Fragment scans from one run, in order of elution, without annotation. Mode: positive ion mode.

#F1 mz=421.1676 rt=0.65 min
strong (>30%): 421.1680
medium (5-30%): 242.1013
weak (<5%): 243.1022

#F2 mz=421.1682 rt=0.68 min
strong (>30%): 242.0987 421.1672
medium (5-30%): 243.1006 403.1042 419.1553
weak (<5%): 181.0706 224.0898

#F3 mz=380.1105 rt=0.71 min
strong (>30%): 181.0712 203.0533 273.0493
medium (5-30%): 138.0656 182.0744 219.0189 221.0640 237.0289 255.0397
weak (<5%): 163.0596 204.0575

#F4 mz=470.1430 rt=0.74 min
strong (>30%): 181.0713 417.0953
medium (5-30%): 138.0648 182.0734 237.0308 255.0386 273.0499 399.0847 403.1059 405.1013 418.0956 423.1133
weak (<5%): 293.0627 421.1121

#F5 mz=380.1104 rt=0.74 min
strong (>30%): 181.0709 203.0533 273.0510
medium (5-30%): 138.0644 182.0749 219.0189 221.0622 237.0286 255.0391
weak (<5%): 204.0566 256.0424 274.0504

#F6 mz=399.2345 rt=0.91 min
strong (>30%): 197.1270 399.2355
medium (5-30%): 70.0644 86.0958 112.0867 115.0849 116.0699 129.0654 133.0970 158.0932 169.1351 175.1178 219.0678 271.1727

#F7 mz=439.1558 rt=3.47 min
strong (>30%): 437.2359 439.1581
medium (5-30%): 103.0386 145.0485 163.0406 230.1329

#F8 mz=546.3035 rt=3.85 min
strong (>30%): 546.3062
medium (5-30%): 86.0925 129.0646 166.0847 209.0878 240.1437 251.1165 268.1431 269.1425 286.1554 294.1766 336.2007 399.2355

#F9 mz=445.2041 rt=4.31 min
strong (>30%): 333.0781 445.2070
medium (5-30%): 334.0832 335.0928

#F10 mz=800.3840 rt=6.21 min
strong (>30%): 335.2570 554.2869 555.2917
medium (5-30%): 140.0708 152.0699 188.0917 220.0366 294.0755 336.2609 536.2773 584.2985 602.3099 764.3616 800.3799

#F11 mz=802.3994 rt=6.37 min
strong (>30%): 337.2739
medium (5-30%): 152.0694 220.0358 338.2762 556.3020
weak (<5%): 250.0473 268.0573 466.1335 557.3064

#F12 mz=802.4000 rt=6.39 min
strong (>30%): 337.2738
medium (5-30%): 220.0359 338.2770 556.3059
weak (<5%): 250.0444 268.0558 466.1326 557.3091

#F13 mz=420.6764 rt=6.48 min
strong (>30%): 136.9307 154.9404 188.0912 210.9699 221.9841 239.9956 258.0022 306.0083 314.0316 337.2757 359.0045 380.0440 415.0311
medium (5-30%): 228.9777

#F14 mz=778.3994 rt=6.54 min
strong (>30%): 313.2733
medium (5-30%): 152.0703 220.0364 314.2767 466.1303 532.3065
weak (<5%): 315.2796 533.3121 778.4041

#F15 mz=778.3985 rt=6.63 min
strong (>30%): 313.2734 532.3035 533.3071
medium (5-30%): 122.0580 140.0694 152.0694 188.0909 220.0360 294.0719 314.2768 514.2936 562.3135 580.3261 778.3979

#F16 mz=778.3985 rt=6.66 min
strong (>30%): 313.2733 532.3034
medium (5-30%): 122.0594 140.0680 152.0690 188.0903 220.0367 294.0724 314.2763 514.2911 533.3076 562.3144 580.3231 778.4007

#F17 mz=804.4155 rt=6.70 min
strong (>30%): 339.2887
medium (5-30%): 220.0368 340.2937 558.3177
weak (<5%): 466.1316 559.3262 804.4148

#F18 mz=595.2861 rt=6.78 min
strong (>30%): 283.0183 313.2734 415.2212 595.2858
medium (5-30%): 176.9917 195.0018 203.0527 265.0080 314.2783 337.2713 339.2863 357.0610 416.2216 433.2343

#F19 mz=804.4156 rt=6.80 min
strong (>30%): 339.2896 558.3189 559.3226
medium (5-30%): 140.0699 152.0692 188.0905 220.0367 294.0737 340.2928 540.3095 588.3295 606.3418 768.3929 804.4162

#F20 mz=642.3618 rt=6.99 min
strong (>30%): 188.0908 339.2888 558.3194
medium (5-30%): 122.0594 140.0699 152.0698 170.0771 206.1028 294.0734 340.2929 463.2164 540.3047 559.3253 606.3351

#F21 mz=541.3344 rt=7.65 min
strong (>30%): 487.2787 541.3345
medium (5-30%): 104.1041 341.3036
weak (<5%): 146.9814 185.0445

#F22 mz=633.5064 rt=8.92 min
strong (>30%): 633.5073
medium (5-30%): 183.1735 301.2109 313.2041 331.2146 337.2340 411.3440 412.3511 433.3258 439.3783
weak (<5%): 295.1901 383.3107 405.2955 461.3560

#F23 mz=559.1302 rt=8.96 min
strong (>30%): 559.1305
medium (5-30%): 223.0645 224.0617 225.0612 287.0037 299.0617 300.0664 301.0575 357.0682 358.0637
weak (<5%): 226.0418 227.0434 285.0100 356.0672

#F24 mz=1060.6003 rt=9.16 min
strong (>30%): 595.4714 596.4762
medium (5-30%): 152.0699 220.0359 466.1315 597.4802 814.5017 815.5065 1060.5967
weak (<5%): 250.0477 844.5114 862.5217 1024.5721

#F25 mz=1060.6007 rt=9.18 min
strong (>30%): 595.4736 596.4742
medium (5-30%): 220.0351 466.1313 597.4819 814.5048 815.5039 1060.5986
weak (<5%): 152.0682 448.1197 844.5148

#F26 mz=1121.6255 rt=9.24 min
strong (>30%): 1121.6259
weak (<5%): 163.0535 336.2638 653.4911

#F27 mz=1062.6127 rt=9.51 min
strong (>30%): 597.4885 598.4914
medium (5-30%): 152.0692 220.0363 466.1313 599.4949 816.5180 817.5235 1062.6156
weak (<5%): 250.0465 448.1210

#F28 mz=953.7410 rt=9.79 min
strong (>30%): 953.7421
medium (5-30%): 184.0722 353.2284 782.5726 951.7231
weak (<5%): 354.2297 575.5115 602.5256 671.4865 673.4956 783.5612 950.6855

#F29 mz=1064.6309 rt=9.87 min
strong (>30%): 599.5042 600.5078
medium (5-30%): 220.0362 466.1328 601.5114 818.5345 819.5374 1064.6301
weak (<5%): 152.0694 250.0472 448.1223 848.5448

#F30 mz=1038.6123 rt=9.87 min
strong (>30%): 573.4886 574.4927
medium (5-30%): 152.0690 220.0359 466.1315 575.4949 792.5173 793.5212 1038.6135
weak (<5%): 250.0460 448.1225

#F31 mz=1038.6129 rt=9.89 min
strong (>30%): 573.4888 574.4922
medium (5-30%): 220.0359 466.1331 575.4953 792.5189 793.5215 1038.6112
weak (<5%): 152.0694 250.0462 448.1217

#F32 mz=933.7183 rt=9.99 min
strong (>30%): 933.7184
medium (5-30%): 335.2150 653.4716 931.7049
weak (<5%): 277.2191 317.2116 336.2229 600.4965 601.5087 614.4813 651.4651 736.5368 770.5950 931.5678

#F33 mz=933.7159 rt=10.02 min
strong (>30%): 933.7147
medium (5-30%): 335.2201 653.4790 931.6968
weak (<5%): 313.2758 491.3610 654.4818 736.5412 764.5231 930.7260 931.5974

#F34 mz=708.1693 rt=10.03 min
strong (>30%): 708.1694
medium (5-30%): 184.0721 223.0619 355.0681 356.0720 357.0665 358.0689
weak (<5%): 262.2534 288.0045 299.0602 301.0589 359.0285 362.0195 374.1045

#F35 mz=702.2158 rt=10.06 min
strong (>30%): 184.0722 223.0640 299.0605 355.0702 359.0250
medium (5-30%): 225.0419 281.0516 285.0101 356.0718 357.0726 360.0296 371.1035 429.0906 563.5026

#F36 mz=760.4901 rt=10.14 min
strong (>30%): 120.9652 164.0073 597.4877 619.4705 620.4734 717.4473 760.4903
medium (5-30%): 145.9971 184.0727 575.4995 598.4908 601.5188 621.4801 718.4478

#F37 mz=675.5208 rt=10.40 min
strong (>30%): 184.0737 673.5054 675.5224
medium (5-30%): 479.3778
weak (<5%): 393.2617 574.4917

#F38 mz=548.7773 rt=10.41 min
strong (>30%): 479.3716
medium (5-30%): 95.0859 161.1297 239.9575 257.9607 293.9644 480.3668 545.4041 546.4058

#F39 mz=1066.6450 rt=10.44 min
strong (>30%): 601.5201 602.5229
medium (5-30%): 220.0358 390.1343 470.1028 488.1145 489.1187 603.5272 820.5503 821.5540 1062.6216 1063.6169 1064.6213 1066.6432

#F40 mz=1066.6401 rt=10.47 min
strong (>30%): 601.5204 602.5226
medium (5-30%): 220.0370 250.0474 390.1397 466.1313 470.1046 488.1157 603.5248 820.5500 821.5508 1062.6102 1063.6140 1066.6437

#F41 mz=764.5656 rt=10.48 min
strong (>30%): 764.5656
medium (5-30%): 184.0739
weak (<5%): 164.0076

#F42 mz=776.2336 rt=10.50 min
strong (>30%): 184.0730 223.0635 299.0612 355.0698 356.0709 359.0278 371.1017
medium (5-30%): 225.0425 285.0109 300.0627 341.0171 357.0680 372.1010 429.0883

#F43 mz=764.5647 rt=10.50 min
strong (>30%): 764.5659
medium (5-30%): 184.0703
weak (<5%): 164.0079 761.6059

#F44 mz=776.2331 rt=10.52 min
strong (>30%): 184.0722 223.0622 299.0625 355.0690 356.0711 359.0295 371.1010
medium (5-30%): 225.0442 281.0530 285.0126 297.0782 357.0665 360.0284 429.0865

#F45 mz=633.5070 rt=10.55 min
strong (>30%): 633.5075
medium (5-30%): 355.2844 377.2679 383.3151 523.4722 524.4765
weak (<5%): 85.1002 211.2068 327.2534 356.2897 384.3217 405.2951 545.4496 631.4809

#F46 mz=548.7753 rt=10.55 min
strong (>30%): 283.9717 298.3469 323.9722 325.9765 546.3854

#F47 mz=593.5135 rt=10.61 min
strong (>30%): 313.2739 337.2744
medium (5-30%): 95.0842 137.1318 245.2264 257.2492 263.2352 264.2393 308.2938 310.3097 314.2773 338.2770 575.5016 576.5042

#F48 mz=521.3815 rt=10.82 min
strong (>30%): 521.3817
medium (5-30%): 127.1106 271.1889 293.1701 299.2201 355.2845 411.3473 412.3447 433.3261
weak (<5%): 155.1410 321.1996 327.2553 377.2673 383.3156

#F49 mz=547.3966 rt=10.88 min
strong (>30%): 547.3989
medium (5-30%): 243.1599 265.1409 274.2491 409.3272 431.3219 437.3666 438.3597 459.3462 545.4019
weak (<5%): 265.2480 460.3478

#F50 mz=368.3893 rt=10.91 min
strong (>30%): 368.3893
weak (<5%): 88.0759 102.0909

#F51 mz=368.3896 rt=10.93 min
strong (>30%): 368.3891
weak (<5%): 88.0751 121.1002

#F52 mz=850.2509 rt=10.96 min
strong (>30%): 223.0633 299.0620 355.0697 356.0695 359.0287 371.1004
medium (5-30%): 281.0518 285.0088 300.0625 357.0687 360.0294 372.1010 429.0877 430.0945

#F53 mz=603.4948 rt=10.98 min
strong (>30%): 603.4977
medium (5-30%): 321.2401 601.5256
weak (<5%): 95.0849 600.4423 601.4687

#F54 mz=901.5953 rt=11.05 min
strong (>30%): 901.5988
medium (5-30%): 290.0397 326.0629 601.5220 602.5089
weak (<5%): 229.1420 327.0712 417.2491 575.5227 597.4840 649.4286 823.5506

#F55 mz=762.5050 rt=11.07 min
strong (>30%): 120.9656 164.0070 599.5048 621.4868 622.4886 719.4648 762.5065
medium (5-30%): 263.2386 439.2211 457.2328 600.5095 601.5086 623.4965 720.4646

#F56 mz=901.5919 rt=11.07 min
strong (>30%): 901.5994
medium (5-30%): 326.0618 601.5195 602.5249 899.6175
weak (<5%): 164.0076 575.5099 591.3822 784.4827 899.1078

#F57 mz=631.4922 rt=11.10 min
strong (>30%): 631.4921
medium (5-30%): 629.0900 629.4286
weak (<5%): 375.2495 628.7459 628.7736 629.3709 629.5569

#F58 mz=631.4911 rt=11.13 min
strong (>30%): 631.4928
medium (5-30%): 319.2265 375.2512 628.7634 629.0931 629.5543
weak (<5%): 628.4136 628.5348 629.4247 629.4970 629.7831

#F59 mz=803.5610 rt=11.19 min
strong (>30%): 803.5679
medium (5-30%): 521.3074 523.3301
weak (<5%): 184.0719 339.2879 499.3248 522.3045 524.3323 549.4105 621.4901

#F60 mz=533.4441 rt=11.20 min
strong (>30%): 533.4460
medium (5-30%): 365.1043 531.3849 531.4804
weak (<5%): 381.7981

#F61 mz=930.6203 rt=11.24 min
strong (>30%): 930.6205
medium (5-30%): 164.0068 475.2974 621.4806 762.5061
weak (<5%): 99.0772 326.0620 533.3412 707.4642 719.4769 763.4952 927.5582 928.1453 928.6439

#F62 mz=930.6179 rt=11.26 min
strong (>30%): 930.6160
medium (5-30%): 762.5099 765.4949
weak (<5%): 99.0786 164.0065 200.1226 475.2881 763.5108 928.1464 928.6236

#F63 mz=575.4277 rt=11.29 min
strong (>30%): 575.4287
medium (5-30%): 155.1401 271.1881 272.1979 293.1753 381.2913 409.3366 437.3626 459.3437 465.4026 466.3887 487.3795
weak (<5%): 67.0545 325.2417

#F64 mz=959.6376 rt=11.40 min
strong (>30%): 959.6368
medium (5-30%): 765.4944 955.7516 956.7567 957.7634
weak (<5%): 87.0431 533.3363 707.4611 823.5435 957.1526 957.6555

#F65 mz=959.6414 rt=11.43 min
strong (>30%): 959.6404
medium (5-30%): 591.3737 955.7522 956.7627 957.7705
weak (<5%): 215.1634 417.2480 475.2776 533.3311 649.4260 937.1443 957.6589

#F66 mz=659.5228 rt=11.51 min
strong (>30%): 659.5221

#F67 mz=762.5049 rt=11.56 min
strong (>30%): 120.9632 164.0068 599.5083 621.4836 622.4892 719.4639 762.5055
medium (5-30%): 145.9975 263.2368 439.2212 600.5104 720.4639 723.4932 759.6102

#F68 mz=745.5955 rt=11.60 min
strong (>30%): 745.5963
medium (5-30%): 195.0977 489.3558 601.5151 603.5340 604.5411
weak (<5%): 308.2897 339.2891 467.3752 490.3588 551.5084 573.4940 605.5438 742.5309

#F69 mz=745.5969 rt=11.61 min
strong (>30%): 745.5970
medium (5-30%): 195.0976 489.3569 490.3640 601.5144 603.5327 604.5403
weak (<5%): 239.2356 467.3768 468.3751 551.5084 600.5042 602.5192

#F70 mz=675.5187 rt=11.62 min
strong (>30%): 675.5205
medium (5-30%): 293.2096 321.2394 588.4683 673.5401
weak (<5%): 211.2053 355.2816 421.2930 587.4750 606.5503

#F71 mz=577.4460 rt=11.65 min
strong (>30%): 577.4441
medium (5-30%): 355.2835 356.2873 377.2704 383.3131 411.3457 433.3287 575.4157
weak (<5%): 127.1105 155.1422 183.1732 384.3195 405.2987 412.3467

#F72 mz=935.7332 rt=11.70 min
strong (>30%): 935.7335
medium (5-30%): 319.2224 639.4880 653.4753
weak (<5%): 600.5106 640.4951 654.4777 933.7051

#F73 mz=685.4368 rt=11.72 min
strong (>30%): 685.4370
medium (5-30%): 683.4395
weak (<5%): 439.3794 467.4066

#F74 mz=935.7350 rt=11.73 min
strong (>30%): 935.7339
weak (<5%): 319.2262 639.4945 640.5010 653.4734 654.4823 933.7203

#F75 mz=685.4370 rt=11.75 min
strong (>30%): 685.4375
weak (<5%): 467.4188 683.4330

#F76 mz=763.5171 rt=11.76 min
strong (>30%): 101.0700
medium (5-30%): 102.0753 120.9641 164.0064 599.5082 621.4861 625.5135 719.4651 763.5129
weak (<5%): 439.2297 600.5071 622.4921 623.4807 723.4962

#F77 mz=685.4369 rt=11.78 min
strong (>30%): 685.4372

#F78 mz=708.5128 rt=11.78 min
strong (>30%): 495.2665 551.3295 552.3311 607.3925 608.3978 663.4548 664.4601
medium (5-30%): 439.1998 440.2072 496.2726 497.2724 553.3354 609.3996 665.4632

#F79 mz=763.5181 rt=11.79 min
strong (>30%): 101.0703
medium (5-30%): 120.9652 164.0071 599.5045 621.4830 719.4621 763.5072
weak (<5%): 102.0726 622.4877 625.5185

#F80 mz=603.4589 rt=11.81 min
strong (>30%): 603.4601
medium (5-30%): 299.2184 321.1991 409.3326 493.4272 515.4086
weak (<5%): 155.1408 300.2204 325.2388 327.2558 381.3000 431.3182 494.4294 516.4130

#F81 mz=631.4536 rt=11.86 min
strong (>30%): 563.4669 564.4671 629.4776
medium (5-30%): 90.9759 327.2555 565.4718
weak (<5%): 566.4755 629.5435

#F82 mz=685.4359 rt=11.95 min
strong (>30%): 615.4978 616.4989 685.4360
medium (5-30%): 90.9763 617.5033
weak (<5%): 467.4216 481.3089 683.4284 683.5218

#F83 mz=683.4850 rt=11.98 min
strong (>30%): 615.4957 616.5001
medium (5-30%): 617.5061

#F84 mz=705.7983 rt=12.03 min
strong (>30%): 641.5139 705.8001
medium (5-30%): 321.2378 452.7854 607.3853 642.5123 690.1245 690.4594 690.8087 702.5385 703.5490

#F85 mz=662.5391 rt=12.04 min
strong (>30%): 662.5426
medium (5-30%): 439.3778 461.3632
weak (<5%): 440.3849 591.4662

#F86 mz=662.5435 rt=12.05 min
strong (>30%): 662.5418
medium (5-30%): 183.1740 439.3764 440.3826 461.3640 462.3638
weak (<5%): 95.0865 341.3074 411.3512 467.4171 495.4339 591.4634

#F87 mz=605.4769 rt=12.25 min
strong (>30%): 383.3156 605.4764
medium (5-30%): 127.1118 183.1737 405.2993 406.3028 411.3481 439.3809 461.3591
weak (<5%): 109.0983 384.3194 385.3185 405.2609 603.4158

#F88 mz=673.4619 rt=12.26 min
strong (>30%): 605.4757 606.4773
medium (5-30%): 383.3155 405.2996 439.3751 607.4856
weak (<5%): 384.3152 406.2939 461.3569

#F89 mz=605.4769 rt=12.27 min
strong (>30%): 605.4757
medium (5-30%): 183.1730 383.3175 384.3207 405.2975 411.3486 439.3783 461.3595
weak (<5%): 95.0852 127.1110 406.3022 412.3528 433.3283 440.3833

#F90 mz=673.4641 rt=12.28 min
strong (>30%): 605.4771 606.4786
medium (5-30%): 383.3178 405.3002 439.3749 607.4838
weak (<5%): 384.3188 406.3068 461.3607

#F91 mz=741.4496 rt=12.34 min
strong (>30%): 599.5020 603.5370 605.4766 606.4821
medium (5-30%): 120.9644 164.0072 577.5220 578.5266 600.5001 601.5057 604.5378 607.4870 697.4809 739.4288

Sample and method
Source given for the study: food metagenome
Instrument: maXis
Preparation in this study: Ethanol extraction of food; C18 reversed-phase UHPLC, Bruker maXis Impact QTOF, positive polarity LC-MS/MS.
Extract: ethanol
Method: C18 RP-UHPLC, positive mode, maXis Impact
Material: MILKY_WAY_Bar
Study: GFOP - Food - Plate23 candy complex
